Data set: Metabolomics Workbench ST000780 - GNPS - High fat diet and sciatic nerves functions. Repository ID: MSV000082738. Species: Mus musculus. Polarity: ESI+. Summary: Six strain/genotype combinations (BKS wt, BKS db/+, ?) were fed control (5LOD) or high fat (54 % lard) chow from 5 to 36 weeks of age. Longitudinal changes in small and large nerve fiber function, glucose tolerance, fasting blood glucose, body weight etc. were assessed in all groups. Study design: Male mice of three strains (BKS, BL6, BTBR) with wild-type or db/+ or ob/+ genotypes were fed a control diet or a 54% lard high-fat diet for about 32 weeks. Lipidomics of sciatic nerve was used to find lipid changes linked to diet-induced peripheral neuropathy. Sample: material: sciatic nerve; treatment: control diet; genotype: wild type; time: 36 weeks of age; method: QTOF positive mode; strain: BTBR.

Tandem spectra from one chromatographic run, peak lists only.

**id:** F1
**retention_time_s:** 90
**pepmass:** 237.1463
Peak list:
picco 88.9370: 8,
picco 114.9515: 4,
picco 116.9676: 100,
picco 134.9794: 6,
picco 195.0355: 82
//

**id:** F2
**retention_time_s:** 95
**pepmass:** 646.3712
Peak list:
picco 89.0618: 5,
picco 100.1132: 5,
picco 119.0841: 8,
picco 133.0844: 6,
picco 134.0867: 2,
picco 177.1075: 5,
picco 179.1304: 4,
picco 221.1267: 6,
picco 327.2072: 2,
picco 354.2168: 2,
picco 413.1943: 9,
picco 451.9998: 3,
picco 459.2897: 7,
picco 460.2710: 9,
picco 460.2924: 19,
picco 461.2895: 41,
picco 547.2701: 15,
picco 547.2864: 3,
picco 547.3148: 2,
picco 629.4881: 6,
picco 644.3568: 2,
picco 646.3708: 100
//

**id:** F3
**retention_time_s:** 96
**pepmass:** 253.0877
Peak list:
picco 59.0620: 33,
picco 114.9535: 4,
picco 116.9673: 69,
picco 134.9760: 5,
picco 195.0347: 100,
picco 253.0877: 9
//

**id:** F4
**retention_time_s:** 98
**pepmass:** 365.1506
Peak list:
picco 88.0790: 2,
picco 100.1263: 2,
picco 195.0359: 19,
picco 330.2584: 3,
picco 365.1479: 100
//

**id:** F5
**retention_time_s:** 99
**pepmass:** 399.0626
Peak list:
picco 57.0726: 7,
picco 59.0768: 10,
picco 85.0309: 28,
picco 119.0980: 23,
picco 256.9625: 100,
picco 279.1989: 7,
picco 296.2906: 44,
picco 299.1625: 56,
picco 338.9605: 78,
picco 338.9770: 89,
picco 339.2235: 24,
picco 356.9764: 16
//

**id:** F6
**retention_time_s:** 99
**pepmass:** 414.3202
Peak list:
picco 71.0873: 4,
picco 88.0765: 4,
picco 89.0605: 6,
picco 121.0642: 18,
picco 133.0850: 7,
picco 165.0903: 17,
picco 177.1114: 4,
picco 209.1165: 6,
picco 247.2065: 4,
picco 271.1537: 100,
picco 291.2300: 5,
picco 293.1783: 5,
picco 294.1820: 12,
picco 397.2929: 99,
picco 414.3177: 62
//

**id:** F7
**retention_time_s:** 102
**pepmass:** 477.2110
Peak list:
picco 117.0099: 7,
picco 147.0210: 7,
picco 165.0313: 20,
picco 183.0420: 28,
picco 229.0037: 56,
picco 359.1747: 7,
picco 379.1115: 7,
picco 387.1475: 3,
picco 433.2399: 5,
picco 434.2276: 9,
picco 434.2457: 11,
picco 435.1669: 100
//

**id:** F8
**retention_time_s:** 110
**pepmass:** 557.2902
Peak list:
picco 116.9661: 7,
picco 119.0862: 22,
picco 133.0816: 3,
picco 133.0900: 3,
picco 134.9807: 4,
picco 177.1212: 4,
picco 195.0346: 77,
picco 217.0182: 7,
picco 217.0383: 3,
picco 223.0801: 4,
picco 343.1874: 3,
picco 368.3180: 3,
picco 371.2236: 8,
picco 371.2390: 3,
picco 372.2342: 9,
picco 416.2751: 4,
picco 421.2006: 7,
picco 497.2064: 3,
picco 499.3415: 3,
picco 540.1450: 3,
picco 540.4139: 4,
picco 557.2897: 100
//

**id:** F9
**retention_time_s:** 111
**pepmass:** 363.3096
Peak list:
picco 59.0630: 53,
picco 89.0578: 26,
picco 116.9654: 6,
picco 134.9796: 9,
picco 151.0920: 28,
picco 195.0336: 32,
picco 195.1215: 100,
picco 242.9764: 16,
picco 363.3074: 68
//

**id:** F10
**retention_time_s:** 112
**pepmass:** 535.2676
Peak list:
picco 59.0625: 25,
picco 59.0756: 3,
picco 116.9691: 7,
picco 195.0414: 14,
picco 232.9814: 12,
picco 327.2890: 4,
picco 341.2668: 58,
picco 414.9640: 10,
picco 475.2253: 7,
picco 475.3091: 6,
picco 476.2226: 7,
picco 476.2557: 7,
picco 477.2072: 10,
picco 518.2541: 13,
picco 533.5496: 5,
picco 535.2673: 100
//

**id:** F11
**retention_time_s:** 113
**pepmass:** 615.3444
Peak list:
picco 59.0628: 11,
picco 89.0614: 10,
picco 133.0857: 15,
picco 134.0885: 4,
picco 177.1125: 9,
picco 178.1117: 5,
picco 221.1399: 4,
picco 222.1428: 3,
picco 327.2032: 2,
picco 328.2066: 3,
picco 371.2249: 2,
picco 372.2413: 2,
picco 415.2520: 31,
picco 416.2556: 44,
picco 555.2317: 5,
picco 598.4511: 8,
picco 598.4677: 6,
picco 615.3443: 100
//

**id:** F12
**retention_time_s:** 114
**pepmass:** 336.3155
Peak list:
picco 89.0611: 23,
picco 133.0862: 7,
picco 151.0965: 100,
picco 319.2869: 35,
picco 336.3160: 29
//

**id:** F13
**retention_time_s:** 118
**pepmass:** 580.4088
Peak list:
picco 104.1060: 5,
picco 184.0724: 13,
picco 282.2769: 5,
picco 300.2886: 4,
picco 386.2785: 3,
picco 457.2024: 10,
picco 459.1999: 7,
picco 481.2985: 7,
picco 481.3241: 3,
picco 504.3431: 5,
picco 518.2518: 8,
picco 520.2568: 6,
picco 522.3511: 100,
picco 537.2581: 5,
picco 580.4109: 11
//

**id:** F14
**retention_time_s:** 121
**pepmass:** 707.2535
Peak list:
picco 184.0722: 8,
picco 232.9816: 13,
picco 233.0365: 3,
picco 324.9091: 20,
picco 427.0133: 100,
picco 445.0203: 14,
picco 445.0453: 13,
picco 513.2098: 13,
picco 533.3612: 3,
picco 690.3518: 8,
picco 707.2446: 87
//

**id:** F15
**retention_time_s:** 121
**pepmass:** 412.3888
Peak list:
picco 59.0627: 78,
picco 100.1132: 24,
picco 217.0139: 10,
picco 218.0198: 12,
picco 228.1965: 5,
picco 232.9835: 14,
picco 293.0035: 17,
picco 324.3159: 3,
picco 352.3293: 5,
picco 374.2979: 5,
picco 412.3872: 100
//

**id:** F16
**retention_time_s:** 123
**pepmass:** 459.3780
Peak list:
picco 59.0633: 51,
picco 88.0759: 2,
picco 283.2814: 2,
picco 338.9637: 4,
picco 371.1812: 2,
picco 371.2023: 3,
picco 388.1086: 2,
picco 399.2582: 4,
picco 402.0837: 2,
picco 442.2588: 2,
picco 459.3793: 100
//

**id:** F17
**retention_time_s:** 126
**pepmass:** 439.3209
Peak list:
picco 89.0606: 6,
picco 133.0857: 7,
picco 155.0114: 3,
picco 239.1488: 23,
picco 240.1515: 16,
picco 266.2824: 15,
picco 267.2880: 100,
picco 284.2946: 7,
picco 285.2979: 41,
picco 352.3212: 5,
picco 365.2657: 12,
picco 396.2677: 4,
picco 421.2890: 42,
picco 422.3555: 12
//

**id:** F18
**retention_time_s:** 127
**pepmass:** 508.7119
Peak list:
picco 367.2836: 100
//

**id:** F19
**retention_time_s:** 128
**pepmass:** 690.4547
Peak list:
picco 259.1696: 81,
picco 262.0819: 3,
picco 321.1770: 3,
picco 395.2444: 7,
picco 496.3463: 18,
picco 527.2030: 32,
picco 532.3278: 5,
picco 543.2949: 20,
picco 561.3063: 14,
picco 575.5002: 4,
picco 575.5349: 3,
picco 581.3511: 4,
picco 599.3338: 5,
picco 599.3606: 18,
picco 617.3735: 22,
picco 630.3052: 100,
picco 637.3996: 12,
picco 637.4243: 4,
picco 655.4174: 19,
picco 690.4559: 69
//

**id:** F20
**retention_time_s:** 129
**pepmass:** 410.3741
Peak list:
picco 58.8942: 2,
picco 59.0630: 63,
picco 149.0229: 25,
picco 167.0309: 3,
picco 279.1501: 2,
picco 352.3226: 2,
picco 393.2216: 9,
picco 410.3727: 100
//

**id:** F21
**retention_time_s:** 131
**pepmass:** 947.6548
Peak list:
picco 417.2819: 6,
picco 439.3767: 4,
picco 464.3002: 3,
picco 510.3555: 100,
picco 947.6505: 12
//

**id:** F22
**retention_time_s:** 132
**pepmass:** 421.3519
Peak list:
picco 59.0631: 6,
picco 89.0610: 23,
picco 133.0852: 23,
picco 177.1129: 16,
picco 195.0291: 7,
picco 195.0424: 9,
picco 198.9595: 11,
picco 239.1487: 100,
picco 256.9580: 19,
picco 257.0045: 19,
picco 271.1608: 7,
picco 275.0092: 12,
picco 297.0188: 7,
picco 313.0022: 13,
picco 314.0080: 17,
picco 325.0390: 9,
picco 326.0345: 23,
picco 338.9727: 28,
picco 361.2062: 6,
picco 368.3425: 8,
picco 386.3507: 28,
picco 404.3443: 6
//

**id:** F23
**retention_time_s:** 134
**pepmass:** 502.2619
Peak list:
picco 85.0311: 2,
picco 161.9684: 5,
picco 339.8674: 2,
picco 441.2049: 35,
picco 443.2547: 11,
picco 459.2218: 8,
picco 459.2548: 2,
picco 500.7208: 1,
picco 502.2675: 100
//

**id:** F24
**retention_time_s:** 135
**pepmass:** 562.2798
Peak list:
picco 161.9644: 4,
picco 441.2083: 82,
picco 459.2155: 10,
picco 502.2592: 100,
picco 503.2536: 5,
picco 562.2830: 20
//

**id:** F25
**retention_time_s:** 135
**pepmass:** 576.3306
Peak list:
picco 119.0855: 27,
picco 133.0660: 6,
picco 243.0999: 2,
picco 263.1264: 12,
picco 307.1185: 3,
picco 397.2018: 12,
picco 411.1803: 4,
picco 531.2700: 65,
picco 576.3294: 100
//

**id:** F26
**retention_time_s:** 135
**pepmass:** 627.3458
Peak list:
picco 96.0853: 4,
picco 97.0762: 51,
picco 195.0305: 5,
picco 302.3032: 13,
picco 507.2111: 8,
picco 610.2348: 31,
picco 610.2593: 5,
picco 610.2814: 12,
picco 627.3450: 100
//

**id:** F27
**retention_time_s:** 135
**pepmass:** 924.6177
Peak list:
picco 195.1226: 29,
picco 377.3259: 53,
picco 394.3499: 100,
picco 531.2762: 4
//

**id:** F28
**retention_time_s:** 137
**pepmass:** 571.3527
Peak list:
picco 116.9687: 12,
picco 195.0363: 100,
picco 217.0169: 10,
picco 265.1706: 5,
picco 314.9890: 15,
picco 372.2407: 10,
picco 377.3248: 3,
picco 447.2359: 4,
picco 460.0198: 5,
picco 508.2773: 17,
picco 511.2008: 25,
picco 511.2219: 13,
picco 529.2101: 4,
picco 554.4420: 8,
picco 554.4671: 3,
picco 571.3472: 40
//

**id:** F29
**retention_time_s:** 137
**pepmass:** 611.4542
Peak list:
picco 295.1944: 100,
picco 313.2062: 12,
picco 355.2133: 7,
picco 459.2138: 5,
picco 483.2870: 11,
picco 551.4354: 70,
picco 569.4429: 4,
picco 611.4595: 11
//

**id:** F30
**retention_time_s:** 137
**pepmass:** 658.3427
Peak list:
picco 116.9689: 11,
picco 195.0357: 100,
picco 292.3049: 8,
picco 446.3007: 7,
picco 459.2619: 6,
picco 459.2832: 5,
picco 464.3123: 66,
picco 502.2510: 5,
picco 599.3160: 3,
picco 658.3418: 81
//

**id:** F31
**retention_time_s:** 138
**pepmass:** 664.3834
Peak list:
picco 87.0818: 7,
picco 116.1053: 3,
picco 119.0513: 2,
picco 134.1046: 3,
picco 184.0721: 8,
picco 339.2488: 4,
picco 464.3040: 5,
picco 470.3073: 6,
picco 470.3195: 6,
picco 517.2236: 7,
picco 531.2604: 10,
picco 531.2722: 9,
picco 535.2336: 8,
picco 535.2581: 4,
picco 549.4908: 8,
picco 561.1651: 3,
picco 568.2921: 6,
picco 603.2197: 4,
picco 604.3346: 3,
picco 647.3564: 29,
picco 647.3737: 13,
picco 664.3801: 100
//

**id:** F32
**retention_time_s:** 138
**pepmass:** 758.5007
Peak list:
picco 441.2064: 77,
picco 459.2197: 9,
picco 502.2613: 100,
picco 758.4988: 74
//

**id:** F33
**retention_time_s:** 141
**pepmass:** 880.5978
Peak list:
picco 119.0849: 5,
picco 151.0965: 5,
picco 263.1294: 3,
picco 307.1192: 4,
picco 333.3038: 4,
picco 350.3278: 13,
picco 397.2042: 7,
picco 531.2713: 100,
picco 548.2996: 47,
picco 880.5928: 23
//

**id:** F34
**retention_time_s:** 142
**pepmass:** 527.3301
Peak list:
picco 116.9668: 11,
picco 133.0856: 4,
picco 184.0715: 4,
picco 185.0765: 3,
picco 186.0772: 5,
picco 195.0360: 100,
picco 327.2081: 6,
picco 328.2153: 4,
picco 342.3058: 3,
picco 510.3740: 6,
picco 527.3261: 20
//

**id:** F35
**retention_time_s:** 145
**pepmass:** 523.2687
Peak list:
picco 59.0627: 15,
picco 104.1094: 4,
picco 184.0605: 2,
picco 184.0718: 14,
picco 185.0830: 5,
picco 195.0383: 2,
picco 217.0179: 2,
picco 327.1974: 4,
picco 329.1713: 2,
picco 331.1413: 6,
picco 382.3091: 2,
picco 403.2143: 55,
picco 421.2350: 2,
picco 463.2137: 7,
picco 505.3499: 4,
picco 523.2704: 100
//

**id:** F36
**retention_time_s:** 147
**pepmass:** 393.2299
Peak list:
picco 57.0748: 3,
picco 71.0873: 7,
picco 83.0868: 6,
picco 100.1134: 35,
picco 114.0643: 7,
picco 115.0810: 7,
picco 116.9710: 9,
picco 149.0224: 100,
picco 167.0310: 16,
picco 194.9073: 6,
picco 195.0365: 13,
picco 217.0154: 41,
picco 272.9440: 13,
picco 293.0070: 14,
picco 311.2504: 11,
picco 335.2998: 4,
picco 337.3264: 11,
picco 376.2644: 16
//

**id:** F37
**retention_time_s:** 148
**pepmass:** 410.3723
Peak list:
picco 59.0631: 24,
picco 71.0867: 3,
picco 113.1321: 3,
picco 115.0754: 5,
picco 149.0231: 100,
picco 155.1170: 11,
picco 167.0340: 15,
picco 172.1452: 5,
picco 195.0363: 3,
picco 261.1496: 11,
picco 279.1589: 12,
picco 328.2318: 8,
picco 336.1780: 7,
picco 393.2284: 38,
picco 393.3181: 6,
picco 410.3729: 78
//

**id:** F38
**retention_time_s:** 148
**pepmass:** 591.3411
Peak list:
picco 59.0622: 17,
picco 195.0357: 1,
picco 309.0123: 1,
picco 321.2100: 3,
picco 327.1907: 1,
picco 337.1955: 1,
picco 397.2822: 1,
picco 461.2985: 2,
picco 461.3137: 1,
picco 471.1362: 1,
picco 471.1745: 1,
picco 511.4553: 3,
picco 530.2092: 2,
picco 531.2198: 8,
picco 531.2496: 2,
picco 533.2924: 1,
picco 533.3234: 1,
picco 533.3438: 3,
picco 533.3662: 2,
picco 573.3397: 1,
picco 574.3961: 2,
picco 591.3370: 100
//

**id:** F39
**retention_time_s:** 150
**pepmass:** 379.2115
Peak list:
picco 55.0594: 5,
picco 59.0628: 3,
picco 101.0576: 14,
picco 149.0247: 34,
picco 195.0378: 17,
picco 196.9416: 8,
picco 214.9511: 4,
picco 217.0268: 19,
picco 249.0500: 5,
picco 280.0943: 24,
picco 299.0297: 7,
picco 319.1942: 5,
picco 321.2114: 100,
picco 321.2298: 15,
picco 338.1949: 8
//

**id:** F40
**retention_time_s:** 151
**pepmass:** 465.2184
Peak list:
picco 59.0627: 10,
picco 116.9677: 5,
picco 119.0851: 5,
picco 131.0846: 8,
picco 195.0364: 19,
picco 197.0721: 10,
picco 220.1239: 55,
picco 220.1434: 10,
picco 223.1573: 14,
picco 234.1499: 17,
picco 235.1474: 100,
picco 237.1643: 24,
picco 281.1083: 17,
picco 292.3039: 5,
picco 293.3036: 46,
picco 311.3171: 23,
picco 313.1401: 21,
picco 331.1459: 73,
picco 361.1996: 36,
picco 405.2313: 6,
picco 447.3116: 46,
picco 465.2209: 38
//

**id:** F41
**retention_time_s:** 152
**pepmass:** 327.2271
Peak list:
picco 62.0613: 1,
picco 77.0434: 1,
picco 146.9209: 1,
picco 152.0600: 3,
picco 153.0706: 2,
picco 168.0583: 2,
picco 174.9913: 1,
picco 215.0285: 5,
picco 223.0316: 1,
picco 228.0858: 1,
picco 229.1068: 1,
picco 233.0285: 1,
picco 251.0462: 2,
picco 309.2887: 1,
picco 310.2881: 6,
picco 327.2266: 100
//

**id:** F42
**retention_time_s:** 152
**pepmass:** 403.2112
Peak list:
picco 145.1009: 2,
picco 217.0182: 1,
picco 321.2067: 1,
picco 321.2155: 5,
picco 343.1104: 1,
picco 343.1989: 26,
picco 361.1954: 3,
picco 403.2115: 100
//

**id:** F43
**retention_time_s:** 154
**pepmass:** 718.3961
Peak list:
picco 184.0729: 6,
picco 506.3571: 6,
picco 524.3709: 100,
picco 603.5607: 4,
picco 718.3923: 11
//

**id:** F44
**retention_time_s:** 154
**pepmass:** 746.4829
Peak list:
picco 173.0792: 3,
picco 184.0712: 3,
picco 377.2037: 4,
picco 395.1960: 7,
picco 415.1782: 6,
picco 487.1934: 17,
picco 505.1829: 4,
picco 505.2032: 4,
picco 505.2260: 5,
picco 527.2996: 17,
picco 543.2595: 22,
picco 545.2974: 4,
picco 561.2633: 16,
picco 599.3109: 34,
picco 617.3275: 40,
picco 625.4294: 5,
picco 626.4286: 8,
picco 655.3893: 9,
picco 673.3724: 4,
picco 673.3925: 6,
picco 711.4617: 3,
picco 746.4863: 100
//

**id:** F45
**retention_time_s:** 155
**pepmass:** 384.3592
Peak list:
picco 59.0633: 100,
picco 100.1122: 8,
picco 103.0772: 5,
picco 121.0992: 4,
picco 149.0217: 8,
picco 285.0344: 7,
picco 288.9268: 8,
picco 307.2106: 3,
picco 367.2701: 8
//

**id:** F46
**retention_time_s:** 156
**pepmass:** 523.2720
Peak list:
picco 59.0648: 14,
picco 104.1062: 2,
picco 105.1068: 4,
picco 116.9665: 6,
picco 184.0748: 14,
picco 197.0437: 6,
picco 217.0170: 4,
picco 235.1432: 12,
picco 403.2094: 47,
picco 403.2272: 9,
picco 523.2686: 100
//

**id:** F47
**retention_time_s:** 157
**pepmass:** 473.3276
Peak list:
picco 59.0635: 5,
picco 59.0702: 1,
picco 85.0268: 4,
picco 86.0319: 5,
picco 116.9683: 7,
picco 195.0367: 21,
picco 201.0412: 2,
picco 279.0935: 7,
picco 283.1810: 2,
picco 293.2390: 5,
picco 295.2007: 4,
picco 369.2263: 2,
picco 413.2676: 8,
picco 432.2299: 1,
picco 457.3481: 8,
picco 473.3209: 100
//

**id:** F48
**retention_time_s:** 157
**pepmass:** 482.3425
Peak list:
picco 310.3110: 10,
picco 341.3054: 100,
picco 421.2719: 6,
picco 464.3134: 33
//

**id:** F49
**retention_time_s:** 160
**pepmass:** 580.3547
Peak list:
picco 88.0386: 2,
picco 155.0113: 4,
picco 303.3001: 2,
picco 321.3154: 6,
picco 395.3517: 44,
picco 408.3453: 14,
picco 439.3255: 5,
picco 439.3419: 5,
picco 459.2136: 15,
picco 459.2345: 2,
picco 475.3150: 11,
picco 477.2285: 5,
picco 519.2811: 5,
picco 519.2899: 6,
picco 520.2693: 41,
picco 537.2770: 4,
picco 537.2990: 5,
picco 538.2720: 4,
picco 562.3217: 2,
picco 562.3513: 18,
picco 563.1707: 5,
picco 580.3593: 100
//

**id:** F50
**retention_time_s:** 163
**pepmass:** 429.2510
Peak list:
picco 85.0303: 4,
picco 295.1928: 100,
picco 309.2085: 3,
picco 313.2036: 10,
picco 369.2321: 14,
picco 411.3498: 4,
picco 429.2490: 85
//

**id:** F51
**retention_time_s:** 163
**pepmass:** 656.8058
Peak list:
picco 526.1785: 5,
picco 527.1855: 8,
picco 581.2419: 7,
picco 582.2432: 11,
picco 583.2454: 37,
picco 584.2448: 3,
picco 637.3034: 21,
picco 639.3080: 100,
picco 640.3090: 7,
picco 656.8060: 3
//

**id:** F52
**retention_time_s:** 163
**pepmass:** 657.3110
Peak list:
picco 527.1848: 4,
picco 528.1863: 6,
picco 582.2438: 3,
picco 583.2464: 9,
picco 584.2473: 29,
picco 637.3025: 8,
picco 638.3071: 7,
picco 639.3102: 6,
picco 640.3124: 100
//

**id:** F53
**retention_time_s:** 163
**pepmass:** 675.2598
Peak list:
picco 267.1210: 13,
picco 268.1254: 6,
picco 323.1840: 15,
picco 324.1867: 9,
picco 415.1772: 7,
picco 416.1759: 9,
picco 433.1812: 9,
picco 434.1882: 8,
picco 471.2379: 5,
picco 472.2395: 9,
picco 489.2476: 10,
picco 490.2458: 13,
picco 527.3016: 8,
picco 528.3003: 17,
picco 545.3083: 12,
picco 546.3099: 29,
picco 584.3610: 6,
picco 601.3741: 2,
picco 602.3763: 17,
picco 640.4302: 4,
picco 658.4346: 10,
picco 675.2557: 100
//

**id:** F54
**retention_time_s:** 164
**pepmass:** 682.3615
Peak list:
picco 184.0741: 1,
picco 332.2805: 1,
picco 337.0312: 1,
picco 350.7569: 1,
picco 351.2601: 2,
picco 351.7602: 1,
picco 469.1291: 1,
picco 516.9030: 1,
picco 517.3948: 1,
picco 525.1649: 2,
picco 525.1885: 2,
picco 581.2363: 12,
picco 637.3078: 17,
picco 682.3585: 100
//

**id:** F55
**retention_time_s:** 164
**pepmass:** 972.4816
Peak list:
picco 581.2415: 15,
picco 637.3037: 100,
picco 654.3284: 28,
picco 972.4784: 20
//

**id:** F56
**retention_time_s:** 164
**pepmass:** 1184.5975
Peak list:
picco 397.1984: 4,
picco 411.1784: 4,
picco 531.2700: 100,
picco 548.3005: 11,
picco 637.2988: 8,
picco 853.3182: 3,
picco 854.3187: 12,
picco 1184.5942: 39
//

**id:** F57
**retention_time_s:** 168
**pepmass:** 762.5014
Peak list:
picco 295.1929: 22,
picco 313.2021: 3,
picco 369.2334: 8,
picco 387.2437: 3,
picco 432.2253: 80,
picco 626.4644: 4,
picco 699.5025: 5,
picco 700.5063: 16,
picco 762.5009: 100
//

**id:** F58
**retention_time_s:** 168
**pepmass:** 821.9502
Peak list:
picco 350.2544: 3,
picco 353.2714: 4,
picco 491.3193: 6,
picco 525.1832: 4,
picco 581.2368: 15,
picco 637.3027: 72,
picco 654.3332: 7,
picco 656.8041: 22,
picco 659.2851: 100,
picco 659.3345: 12,
picco 821.9427: 6
//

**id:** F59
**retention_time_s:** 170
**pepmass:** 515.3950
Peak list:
picco 131.0013: 8,
picco 231.1447: 15,
picco 295.1957: 30,
picco 313.2053: 5,
picco 313.2741: 4,
picco 350.2574: 100,
picco 387.2411: 17,
picco 409.2341: 3,
picco 455.2371: 4,
picco 455.2717: 7,
picco 515.3959: 86
//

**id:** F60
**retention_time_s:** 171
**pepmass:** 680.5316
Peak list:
picco 231.1424: 6,
picco 239.2367: 11,
picco 240.2385: 12,
picco 241.2455: 4,
picco 295.1986: 5,
picco 313.2739: 47,
picco 314.2776: 56,
picco 315.2792: 32,
picco 331.2840: 68,
picco 332.2877: 100,
picco 333.2907: 62,
picco 348.3112: 34,
picco 349.3147: 52,
picco 350.2585: 63,
picco 350.3174: 31,
picco 495.3932: 4,
picco 515.3954: 63,
picco 680.5316: 7
//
